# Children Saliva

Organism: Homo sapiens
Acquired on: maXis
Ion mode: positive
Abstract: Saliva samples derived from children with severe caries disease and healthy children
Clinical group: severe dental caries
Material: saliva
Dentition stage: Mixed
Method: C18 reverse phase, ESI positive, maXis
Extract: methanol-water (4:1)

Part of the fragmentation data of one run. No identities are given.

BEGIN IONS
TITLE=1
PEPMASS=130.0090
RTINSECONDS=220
130.0091 999
113.0579 185
125.0082 158
88.9819 118
114.9730 112
END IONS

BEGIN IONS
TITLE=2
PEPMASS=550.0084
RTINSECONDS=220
115.9587 999
527.0016 602
527.5032 385
419.1194 332
517.4788 314
550.0090 305
166.9805 300
454.0026 285
502.1445 276
248.9174 273
END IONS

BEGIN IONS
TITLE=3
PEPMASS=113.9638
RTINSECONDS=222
114.0913 999
113.0730 733
113.9637 331
113.0237 127
END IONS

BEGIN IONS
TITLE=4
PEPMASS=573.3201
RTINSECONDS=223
315.1765 999
283.1507 893
207.0994 843
177.0904 611
227.1283 131
208.0981 122
541.2919 120
195.1003 112
284.1501 112
239.1295 102
END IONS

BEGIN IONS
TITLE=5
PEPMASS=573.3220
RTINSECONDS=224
283.1507 999
207.1010 475
177.0834 422
539.5033 285
315.1736 275
328.9492 254
385.2077 234
552.5240 234
459.3225 221
303.1789 216
END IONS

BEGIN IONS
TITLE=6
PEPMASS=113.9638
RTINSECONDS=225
113.9636 999
94.0064 700
END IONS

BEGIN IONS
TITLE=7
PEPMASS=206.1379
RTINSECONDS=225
206.1404 999
186.9529 439
177.0870 360
179.0079 329
187.1387 260
114.9719 247
102.0596 218
170.1211 210
136.0741 195
164.9407 171
END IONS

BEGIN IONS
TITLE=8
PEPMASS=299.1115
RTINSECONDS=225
227.0918 999
228.0954 279
236.9498 192
283.2569 153
270.9035 145
277.0261 131
265.1695 125
259.9585 119
299.1079 113
219.1416 112
END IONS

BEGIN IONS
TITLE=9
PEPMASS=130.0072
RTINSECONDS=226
130.0084 999
88.9824 259
89.9375 102
113.0958 97
120.0284 84
121.9533 66
125.0039 62
88.9072 21
END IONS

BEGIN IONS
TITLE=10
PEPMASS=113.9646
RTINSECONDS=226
113.9640 999
93.5089 279
101.4938 174
103.2097 59
END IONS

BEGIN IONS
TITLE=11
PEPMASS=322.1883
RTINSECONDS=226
223.1230 999
294.9829 599
107.0697 579
192.1226 579
198.9683 566
217.0666 506
311.3840 500
141.0071 493
121.0646 486
114.0949 459
END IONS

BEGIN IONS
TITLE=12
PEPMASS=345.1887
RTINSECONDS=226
177.0885 999
207.0986 814
239.1270 259
269.1409 257
283.1490 252
180.1161 226
183.1061 165
163.0736 155
311.1848 153
330.1632 153
END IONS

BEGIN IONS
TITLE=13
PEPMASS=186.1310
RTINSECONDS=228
163.1138 999
186.1304 458
145.1032 353
164.1167 183
163.9376 139
127.0964 138
145.9297 109
181.9523 93
181.1264 89
100.9333 87
END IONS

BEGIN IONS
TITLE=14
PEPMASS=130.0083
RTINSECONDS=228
130.0083 999
113.0616 231
106.9963 227
85.1035 176
120.0252 153
103.9485 143
116.9901 138
113.9633 121
88.9800 105
END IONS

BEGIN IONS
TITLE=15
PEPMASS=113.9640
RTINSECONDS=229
113.9642 999
100.9434 351
END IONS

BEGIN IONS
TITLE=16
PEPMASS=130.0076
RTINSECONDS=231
130.0097 999
78.9962 351
77.0025 348
98.0125 244
109.9881 86
96.9776 48
96.9582 38
97.0059 38
END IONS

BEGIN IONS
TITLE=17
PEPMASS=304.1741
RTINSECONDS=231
185.0791 999
287.1484 715
230.1047 465
302.1495 400
212.9574 362
171.0640 315
172.0621 306
246.0522 306
95.0981 281
257.1829 275
END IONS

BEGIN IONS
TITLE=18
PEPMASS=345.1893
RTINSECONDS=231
207.0977 999
163.0731 609
283.1470 480
210.1548 399
241.1184 394
171.1017 382
192.9513 382
329.0689 339
221.1202 334
171.0627 313
END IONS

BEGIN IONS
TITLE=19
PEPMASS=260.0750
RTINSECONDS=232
260.0756 999
167.0172 464
258.0797 233
240.0708 150
168.0168 107
184.0448 100
225.1441 93
239.1085 84
113.0350 77
194.9935 76
END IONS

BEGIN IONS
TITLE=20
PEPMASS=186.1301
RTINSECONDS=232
163.1142 999
145.1055 708
186.1288 701
181.1246 328
167.1427 233
164.1179 216
99.0631 193
157.0141 148
100.0643 113
146.9597 112
END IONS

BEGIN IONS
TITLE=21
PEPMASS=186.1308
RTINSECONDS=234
163.1139 999
186.1299 843
145.1029 264
181.1250 224
127.0920 178
89.9580 165
164.1296 128
146.1014 124
167.1461 120
145.9255 112
END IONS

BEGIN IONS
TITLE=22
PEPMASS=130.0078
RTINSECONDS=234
130.0074 999
90.9442 101
END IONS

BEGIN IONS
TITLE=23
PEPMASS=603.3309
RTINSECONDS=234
177.0880 999
413.2084 938
207.0985 903
283.1563 430
571.3064 411
445.2224 377
215.1167 355
415.2235 350
172.9315 345
509.2691 318
END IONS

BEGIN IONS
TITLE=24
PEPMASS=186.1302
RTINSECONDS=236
163.1161 999
186.1320 739
127.0928 342
145.1025 174
145.9343 155
182.1310 141
181.1264 134
164.1149 118
181.9518 106
101.9511 90
END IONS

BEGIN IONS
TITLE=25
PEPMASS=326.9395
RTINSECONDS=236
303.9212 999
259.9317 469
241.9219 362
305.9178 336
131.9306 226
261.9289 188
243.9164 180
285.9116 170
304.9215 148
218.9070 112
END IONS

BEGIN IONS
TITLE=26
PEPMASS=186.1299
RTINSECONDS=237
163.1164 999
145.1030 502
186.1303 380
181.9512 284
168.1051 164
75.0263 95
163.9521 94
93.0378 93
99.0624 85
100.1199 77
END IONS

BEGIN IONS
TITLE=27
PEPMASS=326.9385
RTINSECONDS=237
305.9231 999
303.9208 706
241.9217 697
131.9290 652
259.9319 570
326.9412 398
202.8884 226
321.9383 198
243.9136 170
155.0362 158
END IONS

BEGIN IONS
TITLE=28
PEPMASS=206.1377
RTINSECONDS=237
206.1407 999
186.9565 361
188.1273 304
177.0864 280
171.0579 277
186.1207 267
166.9552 216
102.0491 189
END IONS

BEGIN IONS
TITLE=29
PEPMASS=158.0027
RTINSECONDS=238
106.9908 999
158.0014 879
125.0009 538
116.9716 233
128.9536 181
148.0179 146
152.9933 132
135.9433 120
78.9940 118
98.0236 116
END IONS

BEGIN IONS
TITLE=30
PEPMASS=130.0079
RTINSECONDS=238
130.0056 999
88.9817 371
79.0021 287
127.0304 239
86.0196 177
END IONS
